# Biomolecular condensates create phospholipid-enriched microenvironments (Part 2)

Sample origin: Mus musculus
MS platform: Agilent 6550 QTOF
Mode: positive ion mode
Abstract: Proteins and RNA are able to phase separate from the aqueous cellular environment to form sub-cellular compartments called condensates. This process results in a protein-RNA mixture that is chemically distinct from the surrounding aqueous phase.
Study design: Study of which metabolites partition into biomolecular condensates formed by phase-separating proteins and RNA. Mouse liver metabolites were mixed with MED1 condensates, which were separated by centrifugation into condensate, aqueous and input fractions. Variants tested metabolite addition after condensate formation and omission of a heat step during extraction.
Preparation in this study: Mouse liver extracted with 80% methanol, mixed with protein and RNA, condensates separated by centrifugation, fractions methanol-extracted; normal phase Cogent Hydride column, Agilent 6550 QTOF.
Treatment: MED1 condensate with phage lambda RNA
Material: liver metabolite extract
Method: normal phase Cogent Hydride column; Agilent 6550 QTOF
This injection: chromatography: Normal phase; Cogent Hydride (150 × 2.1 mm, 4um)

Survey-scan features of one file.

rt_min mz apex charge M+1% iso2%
2.74 216.2 2.6e4 - - -
2.74 253.2 2.2e4 - - -
2.74 273.2 1.9e4 - - -
2.76 301.2 3.3e4 - - -
2.76 329.3 3.1e4 - - -
2.76 357.3 2.3e4 - - -
2.76 276.2 2.2e4 - - -
2.76 259.2 1.8e4 - - -
2.76 637.3 1.8e4 - - -
2.76 655.3 1.8e4 - - -
2.77 199.2 2.7e4 - - -
2.77 183.1 2.1e4 - - -
2.77 258.2 2.0e4 - - -
2.77 202.1 1.9e4 - - -
2.77 239.2 1.9e4 - - -
2.79 237.2 2.2e4 - - -
2.79 225.2 2.2e4 - - -
2.79 272.2 2.1e4 - - -
2.79 267.2 2.1e4 - - -
2.79 232.2 2.0e4 - - -
2.79 251.2 1.9e4 - - -
2.79 353.3 1.8e4 - - -
2.81 274.2 2.0e4 - - -
2.81 200.1 1.9e4 - - -
2.81 288.2 1.8e4 - - -
2.81 370.3 1.7e4 - - -
2.82 199.1 3.0e4 - - -
2.82 151.1 2.7e4 - - -
2.82 273.2 2.5e4 - - -
2.82 339.3 1.8e4 - - -
2.82 383.3 1.7e4 - - -
2.82 197.2 1.6e4 - - -
2.84 316.1 2.1e4 - - -
2.84 215.1 2.0e4 - - -
2.84 356.3 2.0e4 - - -
2.84 97.1 2.0e4 - - -
2.84 270.3 1.8e4 - - -
2.85 315.2 3.6e4 - - -
2.85 329.3 3.1e4 - - -
2.85 388.3 2.0e4 - - -
2.85 109.1 2.0e4 - - -
2.85 185.1 2.0e4 - - -
2.87 302.2 2.2e4 - - -
2.87 197.1 2.0e4 - - -
2.87 367.3 1.6e4 - - -
2.89 343.3 2.7e4 - - -
2.89 167.1 2.4e4 - - -
2.89 342.3 2.1e4 - - -
2.89 372.3 2.1e4 - - -
2.90 153.1 2.6e4 - - -
2.90 432.2 2.6e4 - - -
2.90 383.4 2.1e4 - - -
2.90 318.2 1.9e4 - - -
2.92 158.1 2.5e4 - - -
2.92 416.2 2.0e4 - - -
2.94 176.1 2.9e4 - - -
2.94 253.2 2.2e4 - - -
2.97 315.3 3.3e4 - - -
2.97 211.2 2.0e4 - - -
3.04 697.3 1.8e4 - - -
3.07 948.7 2.1e4 - - -
3.09 834.6 2.6e4 - - -
3.09 122.1 2.2e4 - - -
3.15 902.2 2.5e4 - - -
3.20 287.2 2.1e4 - - -
3.25 315.3 2.9e4 - - -
3.27 266.1 2.6e4 - - -
3.35 287.2 2.1e4 - - -
3.35 372.3 1.8e4 - - -
3.38 249.1 1.7e4 - - -
3.45 121.1 3.3e4 - - -
3.45 199.2 2.1e4 - - -
3.58 790.6 2.8e4 - - -
3.60 329.2 2.0e4 - - -
3.67 553.2 2.2e4 - - -
3.67 177.1 2.0e4 - - -
3.77 906.2 3.4e4 - - -
3.80 877.2 2.3e4 - - -
3.83 129.1 2.8e4 - - -
3.83 143.1 2.3e4 - - -
4.15 264.1 2.9e4 - - -
4.16 177.1 3.5e4 - - -
4.23 161.1 2.6e4 - - -
4.46 241.2 2.5e4 - - -
4.48 255.2 2.5e4 - - -
4.49 301.2 2.6e4 - - -
4.58 152.1 3.0e4 - - -
4.61 285.2 2.3e4 - - -
4.64 609.1 2.5e4 - - -
4.67 213.2 2.6e4 - - -
4.69 342.0 2.6e4 - - -
4.72 638.1 3.6e4 - - -
4.72 271.2 2.1e4 - - -
4.74 299.3 2.8e4 - - -
4.74 654.3 2.1e4 - - -
4.76 257.2 2.2e4 - - -
4.81 353.2 3.0e4 - - -
4.81 297.3 2.5e4 - - -
4.82 61.0 3.1e4 - - -
4.86 313.3 2.6e4 - - -
4.86 283.3 2.6e4 - - -
4.87 283.2 2.3e4 - - -
4.89 227.2 3.4e4 - - -
4.89 269.2 2.8e4 - - -
4.89 271.2 2.4e4 - - -
4.89 271.2 2.2e4 - - -
4.91 255.2 3.5e4 - - -
4.91 241.2 2.9e4 - - -
4.91 255.2 2.8e4 - - -
4.91 299.3 2.5e4 - - -
4.92 297.2 2.7e4 - - -
4.92 285.2 2.6e4 - - -
4.94 333.1 3.3e4 - - -
4.94 121.1 2.6e4 - - -
5.02 213.2 2.8e4 - - -
5.14 925.2 2.5e4 - - -
5.20 227.2 2.6e4 - - -
5.27 862.2 3.1e4 - - -
5.27 168.0 2.5e4 - - -
5.34 327.2 3.7e4 - - -
5.34 992.2 2.4e4 - - -
5.42 346.0 2.4e4 - - -
5.44 333.1 3.0e4 - - -
5.44 255.2 2.4e4 - - -
5.47 638.1 2.3e4 - - -
5.54 901.2 2.8e4 - - -
6.45 460.1 3.4e4 - - -
6.46 332.1 2.3e4 - - -
6.64 962.2 2.4e4 - - -
6.68 1335.3 3.6e4 - - -
6.68 1043.2 3.0e4 - - -
6.69 418.2 2.8e4 - - -
6.74 837.2 2.5e4 - - -
7.07 418.2 2.5e4 - - -
7.11 284.1 3.4e4 - - -
7.59 59.1 2.7e4 - - -
7.93 201.1 2.3e4 - - -
8.00 205.1 3.4e4 - - -
8.20 608.1 3.0e4 - - -
8.25 405.0 3.6e4 - - -
8.28 901.2 2.6e4 - - -
8.33 165.1 3.6e4 - - -
8.33 136.1 3.2e4 - - -
8.46 188.1 2.2e4 - - -
8.48 144.1 2.8e4 - - -
8.61 374.3 2.8e4 - - -
8.61 360.2 2.5e4 - - -
8.61 546.3 2.5e4 - - -
8.61 402.3 2.4e4 - - -
8.63 388.3 2.6e4 - - -
8.63 390.2 2.5e4 - - -
8.63 391.3 2.1e4 - - -
8.63 416.3 1.9e4 - - -
8.64 399.4 3.5e4 - - -
8.73 190.1 3.7e4 - - -
8.76 455.3 2.5e4 - - -
8.81 382.1 2.8e4 - - -
8.81 145.1 2.1e4 - - -
8.83 322.1 3.0e4 - - -
8.83 546.3 2.9e4 - - -
8.83 360.2 2.6e4 - - -
8.83 374.3 2.6e4 - - -
8.83 388.3 2.5e4 - - -
8.83 402.3 2.4e4 - - -
8.83 390.2 2.3e4 - - -
8.83 416.3 2.1e4 - - -
8.83 444.3 2.1e4 - - -
8.83 416.3 2.0e4 - - -
8.83 444.4 1.9e4 - - -
8.83 768.4 1.9e4 - - -
8.84 391.3 2.0e4 - - -
8.86 252.1 3.1e4 - - -
8.86 830.6 2.6e4 - - -
8.91 888.6 2.3e4 - - -
8.93 804.6 3.3e4 - - -
8.98 858.5 2.3e4 - - -
8.99 174.1 2.6e4 - - -
9.01 641.1 2.0e4 - - -
9.03 356.1 2.4e4 - - -
9.06 864.6 3.3e4 - - -
9.06 852.2 2.3e4 - - -
9.07 146.0 2.2e4 - - -
9.12 173.1 2.5e4 - - -
9.12 269.2 2.2e4 - - -
9.12 286.1 2.1e4 - - -
9.14 255.2 2.2e4 - - -
9.14 324.1 2.1e4 - - -
9.14 227.2 2.0e4 - - -
9.16 241.2 2.4e4 - - -
9.19 732.6 3.2e4 - - -
9.21 213.2 2.1e4 - - -
9.21 299.3 1.8e4 - - -
9.21 271.2 1.6e4 - - -
9.22 734.6 2.5e4 - - -
9.22 313.3 1.8e4 - - -
9.24 272.1 2.5e4 - - -
9.26 346.2 3.2e4 - - -
9.26 364.1 1.6e4 - - -
9.27 358.1 2.3e4 - - -
9.27 402.2 2.2e4 - - -
